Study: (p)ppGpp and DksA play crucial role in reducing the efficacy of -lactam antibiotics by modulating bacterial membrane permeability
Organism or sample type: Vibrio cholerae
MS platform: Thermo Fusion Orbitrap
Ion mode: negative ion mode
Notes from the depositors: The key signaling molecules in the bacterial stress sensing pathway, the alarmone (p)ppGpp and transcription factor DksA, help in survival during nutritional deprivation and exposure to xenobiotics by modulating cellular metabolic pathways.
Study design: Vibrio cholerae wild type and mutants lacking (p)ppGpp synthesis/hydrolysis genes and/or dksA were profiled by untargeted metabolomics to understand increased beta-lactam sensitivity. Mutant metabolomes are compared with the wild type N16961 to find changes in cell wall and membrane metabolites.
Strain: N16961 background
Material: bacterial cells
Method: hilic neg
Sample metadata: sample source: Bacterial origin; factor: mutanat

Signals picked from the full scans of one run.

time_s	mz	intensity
399	94.9249	1.6e4
399	242.0436	1.1e4
399	328.8173	1.0e4
399	276.9499	9.2e3
399	366.8564	8.8e3
399	462.7710	8.1e3
399	376.9449	6.0e3
401	406.8098	1.5e4
401	135.9208	1.4e4
401	510.8599	1.0e4
401	420.7211	8.6e3
401	464.7683	7.8e3
401	435.2696	6.6e3
401	246.8321	5.6e3
402	539.1389	3.1e4
402	341.1091	1.9e4
402	601.1392	1.4e4
402	576.7219	5.9e3
402	470.8415	5.8e3
402	342.8119	5.6e3
402	608.8371	5.6e3
402	414.8413	5.5e3
404	504.7870	8.8e3
404	541.1357	7.6e3
404	488.8130	7.4e3
404	185.0819	7.2e3
404	524.7716	7.2e3
404	456.6977	6.6e3
404	213.1497	6.3e3
404	474.2218	6.2e3
404	113.0606	6.1e3
404	279.2332	6.0e3
404	141.0919	6.0e3
404	118.0409	5.7e3
404	127.0763	4.8e3
404	638.7226	4.6e3
406	116.9284	2.5e4
406	345.1782	2.0e4
406	150.0018	1.1e4
406	143.9155	9.3e3
406	354.8593	8.0e3
406	330.8147	6.7e3
406	540.7453	6.6e3
406	143.9913	6.1e3
406	110.0246	6.1e3
406	140.0352	5.7e3
406	169.0869	5.2e3
406	382.8864	5.1e3
406	137.8918	4.8e3
408	110.8988	4.6e4
408	486.8155	1.1e4
408	158.9116	7.7e3
408	375.2755	6.3e3
408	264.8429	5.9e3
408	135.0311	5.5e3
408	191.0561	4.6e3
408	240.7983	4.6e3
409	118.9694	2.3e4
409	159.9652	1.4e4
409	600.7666	9.7e3
409	478.7450	9.0e3
409	560.7481	7.1e3
409	268.8141	7.0e3
409	241.1810	6.8e3
409	102.9566	6.2e3
409	191.1077	6.1e3
409	372.8643	6.1e3
409	119.9468	5.4e3
409	246.8716	4.7e3
409	698.7441	4.6e3
411	134.9436	4.4e4
411	235.0759	4.4e4
411	229.0120	3.1e4
411	180.8400	8.8e3
411	562.7456	6.9e3
411	622.7493	6.0e3
411	167.9832	5.5e3
411	238.9108	5.2e3
413	92.9278	2.5e4
413	172.9579	1.0e4
413	584.7926	8.3e3
413	110.8999	7.6e3
413	294.1794	6.6e3
413	122.0327	6.6e3
413	434.8649	6.2e3
413	346.8461	6.0e3
413	526.7689	5.9e3
413	127.0148	5.8e3
413	624.7463	5.2e3
413	232.8374	4.8e3
413	302.7808	4.7e3
415	189.0880	5.4e4
415	236.9186	1.4e4
415	227.0440	9.6e3
415	230.8402	9.4e3
415	228.8481	7.9e3
415	124.0402	7.0e3
415	578.7194	6.1e3
415	586.7902	5.6e3
415	230.8454	5.3e3
415	208.9347	4.9e3
415	550.8137	4.7e3
416	725.2363	2.2e4
416	254.8848	1.8e4
416	106.0409	1.6e4
416	169.8772	1.6e4
416	174.9924	1.4e4
416	502.7895	1.2e4
416	344.8487	7.2e3
416	272.8381	5.9e3
416	112.0402	5.1e3
418	176.8433	1.6e4
418	346.7886	1.1e4
418	360.8227	7.6e3
418	408.8284	7.0e3
418	112.0232	6.6e3
418	318.8643	5.6e3
418	542.7428	5.6e3
418	600.7019	5.5e3
418	291.0275	5.2e3
418	312.1723	5.2e3
418	100.0038	5.1e3
420	134.9255	1.6e4
420	344.7913	1.5e4
420	178.8429	1.4e4
420	246.8143	1.1e4
420	178.8404	1.0e4
420	248.8115	8.7e3
420	368.8932	8.2e3
420	602.7641	8.2e3
420	270.9162	7.9e3
420	262.8456	7.9e3
420	94.9804	7.0e3
420	118.9181	6.7e3
420	92.0252	6.6e3
420	160.9113	5.7e3
420	157.0519	5.4e3
420	432.8726	5.3e3
422	270.8588	3.4e4
422	334.8385	2.3e4
422	160.9492	2.2e4
422	432.8154	2.0e4
422	370.8333	2.0e4
422	236.8613	1.9e4
422	224.1657	1.8e4
422	116.9594	1.7e4
422	326.8252	1.6e4
422	167.8775	1.5e4
422	272.8563	1.5e4
422	530.7926	1.5e4
422	468.8104	1.1e4
422	370.8150	9.7e3
422	408.7709	8.4e3
422	328.8228	8.3e3
422	424.8025	8.0e3
422	522.7794	7.6e3
422	506.7480	6.1e3
422	173.0819	5.6e3
422	354.8202	5.6e3
424	114.9802	5.3e4
424	252.8926	5.3e4
424	350.8697	4.2e4
424	394.8595	3.4e4
424	296.8825	3.1e4
424	492.8369	2.3e4
424	546.8239	1.7e4
424	254.8907	1.2e4
424	352.8679	1.1e4
424	628.7697	1.1e4
424	144.9543	8.4e3
424	396.8576	8.0e3
424	160.9679	5.3e3
424	116.9783	4.6e3
425	476.8416	3.5e4
425	157.0104	2.7e4
425	448.8467	2.1e4
425	157.0136	1.8e4
425	336.8542	8.3e3
425	494.8346	7.6e3
425	298.8806	5.7e3
425	576.7977	5.1e3
425	120.9276	5.1e3
425	148.0613	4.9e3
425	167.0713	4.7e3
427	328.9007	5.3e4
427	574.8188	5.3e4
427	492.8554	4.8e4
427	604.8659	4.8e4
427	452.9016	4.7e4
427	550.8786	4.6e4
427	280.8876	4.4e4
427	378.8646	4.3e4
427	384.8672	3.1e4
427	324.9138	3.0e4
427	286.8901	2.8e4
427	396.8940	2.6e4
427	330.8981	2.5e4
427	426.8775	2.4e4
427	139.9755	2.4e4
427	356.9413	2.3e4
